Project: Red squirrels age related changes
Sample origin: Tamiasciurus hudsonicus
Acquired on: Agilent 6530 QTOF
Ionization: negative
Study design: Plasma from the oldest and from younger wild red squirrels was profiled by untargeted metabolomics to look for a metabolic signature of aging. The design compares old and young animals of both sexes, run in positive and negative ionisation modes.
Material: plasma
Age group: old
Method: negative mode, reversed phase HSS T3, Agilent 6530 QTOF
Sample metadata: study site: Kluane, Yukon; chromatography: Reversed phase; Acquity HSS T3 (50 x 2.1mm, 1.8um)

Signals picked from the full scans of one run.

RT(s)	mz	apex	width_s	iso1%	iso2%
735	157.087	4.9e4	9	-	-
737	527.250	5.4e4	5	28	7
739	199.097	2.9e4	5	11	-
744	509.239	1.7e4	5	31	17
748	527.250	2.6e4	5	31	13
757	345.156	2.4e5	6	17	3
757	413.143	1.5e4	6	22	-
762	751.255	2.3e4	12	76	-
763	511.255	1.9e4	5	29	-
767	507.224	4.0e4	5	31	-
772	511.255	2.2e4	5	28	9
775	345.156	4.5e4	6	19	4
776	509.240	1.9e4	5	28	-
777	157.086	1.3e4	5	10	-
787	511.255	3.6e4	5	30	9
788	507.223	2.2e4	5	30	-
790	385.187	2.3e4	5	21	22
790	201.113	2.2e4	5	11	3
797	159.102	8.3e4	5	9	1
810	203.128	1.2e4	6	15	-
816	395.163	1.7e4	5	27	34
819	341.125	2.0e4	6	19	-
819	513.271	4.5e4	7	29	7
822	359.171	1.2e4	5	21	-
822	163.076	2.7e4	5	11	-
824	185.118	7.2e4	5	12	-
825	349.188	3.3e4	5	17	-
832	493.245	2.7e4	5	30	15
840	513.271	4.5e4	5	28	6
842	407.208	2.0e5	5	23	6
842	397.179	1.1e5	6	22	35
846	687.287	1.5e4	8	37	-
847	493.245	1.1e5	5	28	6
858	359.171	3.6e4	6	19	-
862	689.303	1.5e4	8	39	12
863	509.240	1.8e4	6	31	-
888	509.240	1.4e4	13	-	-
890	511.255	4.1e4	5	28	-
892	525.237	1.4e4	5	33	-
898	171.102	2.2e4	9	11	-
901	511.256	2.4e4	6	29	-
904	183.103	9.2e4	9	11	2
905	215.129	2.0e4	5	13	-
912	129.092	1.2e4	5	9	-
913	229.145	6.1e5	5	12	2
913	297.132	3.8e4	6	15	-
913	481.277	1.8e4	4	30	-
913	265.121	1.4e4	4	16	38
913	459.296	1.3e4	4	26	7
919	360.239	1.3e4	6	22	6
921	329.161	1.2e4	6	16	6
933	271.155	1.9e4	5	17	-
937	185.118	1.1e5	5	11	-
937	173.118	2.8e4	5	11	2
947	514.284	1.7e4	8	32	11
948	511.255	1.6e4	11	-	-
949	291.066	1.9e4	8	20	3
954	187.134	2.3e4	5	12	-
955	509.241	1.6e4	6	31	-
955	253.144	1.6e4	5	17	-
956	513.271	2.5e4	8	-	-
960	495.260	2.0e4	6	34	-
961	530.279	1.3e4	9	30	-
962	511.255	2.5e4	5	32	-
963	185.118	4.8e5	5	10	1
963	393.226	1.4e4	5	24	-
963	371.243	1.3e4	4	23	7
963	329.161	4.8e4	5	19	11
963	253.107	2.1e4	6	15	-
964	497.276	2.6e4	5	28	7
964	307.061	3.2e4	23	21	-
971	257.176	1.5e4	5	17	-
971	511.256	1.2e5	5	37	-
971	514.282	1.3e4	12	30	-
971	533.237	1.2e4	5	28	8
972	497.276	5.4e4	5	28	6
972	427.196	1.3e4	7	25	-
977	345.229	2.2e4	5	20	-
981	491.301	1.2e4	5	32	-
992	187.134	1.4e4	5	13	-
1000	415.197	1.2e4	5	22	9
1001	511.256	2.8e4	5	32	15
1002	299.186	4.4e4	5	19	3
1005	239.129	1.2e4	5	14	-
1012	255.160	2.4e4	5	15	-
1013	493.244	1.2e4	6	27	-
1017	329.233	1.3e4	5	23	-
1020	343.177	1.3e5	5	17	3
1027	285.207	3.8e4	5	19	3
1027	185.118	8.9e4	9	11	2
1034	301.202	1.2e5	5	16	3
1034	323.184	1.3e4	5	18	-
1038	319.176	3.1e4	5	18	3
1038	512.268	1.4e4	10	51	-
1049	255.121	3.0e4	7	12	-
1049	690.317	1.8e4	37	38	14
1049	245.092	1.7e4	7	13	33
1049	187.134	9.6e5	5	11	1
1049	375.275	5.7e4	4	21	4
1049	397.257	3.6e4	4	23	-
1049	223.110	1.5e4	5	14	34
1052	194.082	4.8e4	6	12	2
1054	293.176	3.4e4	5	19	3
1058	287.223	2.1e5	5	17	2
1058	323.199	1.4e4	4	15	30
1058	355.210	1.3e4	5	18	-
1061	511.256	1.2e4	6	36	-
1062	525.270	1.4e4	5	29	8
1064	495.260	2.5e4	5	28	8
1074	495.260	1.4e4	5	34	-
1081	551.323	1.7e4	5	33	8
1088	259.191	1.9e4	5	18	-
1089	257.176	2.5e4	5	15	-
1092	233.121	1.3e4	5	14	10
1095	147.118	2.0e4	5	12	-
1097	213.149	2.3e4	5	15	-
1097	339.103	1.2e4	4	20	-
1101	498.290	2.0e4	10	29	10
1103	671.293	2.7e4	13	36	-
1107	413.218	1.2e4	5	24	8
1109	477.250	1.8e4	5	29	-
1114	582.272	3.5e4	12	32	-
1115	514.286	1.3e6	10	30	10
1115	435.203	2.2e4	5	27	6
1115	413.219	1.2e4	5	26	-
1120	215.165	3.7e4	5	13	-
1126	333.193	1.4e4	5	21	6
1128	673.308	1.4e4	11	37	-
1129	497.276	1.5e4	5	41	-
1134	627.375	1.4e4	5	40	9
1136	112.986	1.8e4	744	-	-
1139	578.355	4.1e4	6	31	7
1140	329.233	2.8e4	5	20	-
1144	541.339	3.1e4	4	33	7
1145	413.219	9.1e4	5	22	5
1147	371.208	2.1e4	5	22	-
1151	395.208	3.8e4	6	23	5
1154	657.313	1.7e4	8	37	10
1156	329.233	2.9e4	5	20	-
1157	371.207	3.8e4	5	22	5
1161	257.176	1.3e4	5	17	-
1163	416.302	6.4e4	5	25	5
1166	437.218	2.1e4	5	27	6
1166	399.203	1.2e4	9	23	7
1168	387.182	1.5e4	6	24	6
1180	515.315	3.3e4	5	33	38
1181	525.344	1.3e5	4	31	6
1183	311.223	3.0e4	4	21	-
1187	375.202	1.3e4	8	22	-
1188	411.203	5.3e4	5	23	6
1191	395.208	4.0e4	6	22	5
1191	239.165	2.7e4	4	16	4
1191	237.149	1.2e4	5	16	-
1198	621.365	1.4e4	4	37	10
1201	347.208	1.5e5	5	18	3
1201	827.553	2.5e4	4	52	15
1201	415.196	1.2e4	5	21	-
1201	525.345	7.3e5	5	32	6
1201	515.316	1.5e5	5	29	35
1201	995.660	5.0e4	4	64	54
1201	130.944	1.4e4	88	-	-
1204	495.261	4.6e4	5	33	7
1213	498.290	6.4e4	12	30	10
1214	311.222	1.3e4	6	20	-
1220	611.380	1.9e4	5	33	8
1220	413.218	1.4e4	7	26	6
1222	447.260	1.2e4	5	25	-
1223	313.239	6.1e4	5	20	3
1225	385.224	1.9e5	4	21	3
1228	239.165	1.2e4	4	16	-
1231	397.224	2.2e5	5	21	4
1231	612.318	3.1e4	5	36	9
1231	465.212	1.4e4	5	25	6
1238	498.290	4.2e4	12	30	11
1241	391.286	1.4e4	5	27	5
1252	315.254	2.2e4	4	20	-
1253	389.218	1.7e4	7	22	5
1255	493.281	1.2e4	6	28	-
1257	445.296	2.6e4	4	32	6
1260	241.181	1.3e4	4	18	-
1264	361.224	1.9e4	4	22	-
1265	473.276	3.0e4	3	24	-
1274	309.208	2.2e4	4	19	3
1277	285.208	7.7e4	4	17	3
1277	315.254	4.7e4	4	21	3
1281	509.276	2.7e4	4	-	-
1281	389.270	1.5e4	4	25	9
1286	593.370	2.1e4	4	39	12
1287	485.259	2.9e4	15	30	10
1291	511.291	2.0e4	4	31	-
1292	271.228	3.2e4	4	19	3
1292	299.223	2.4e4	3	17	3
1293	315.197	1.2e4	4	21	5
1294	753.408	9.3e4	7	41	11
1294	376.201	6.9e4	7	44	-
1294	775.389	1.2e4	7	44	14
1295	295.228	1.3e5	3	18	-
1297	555.427	3.3e4	3	36	8
1298	475.292	1.3e4	6	31	-
1298	512.300	5.5e4	4	27	6
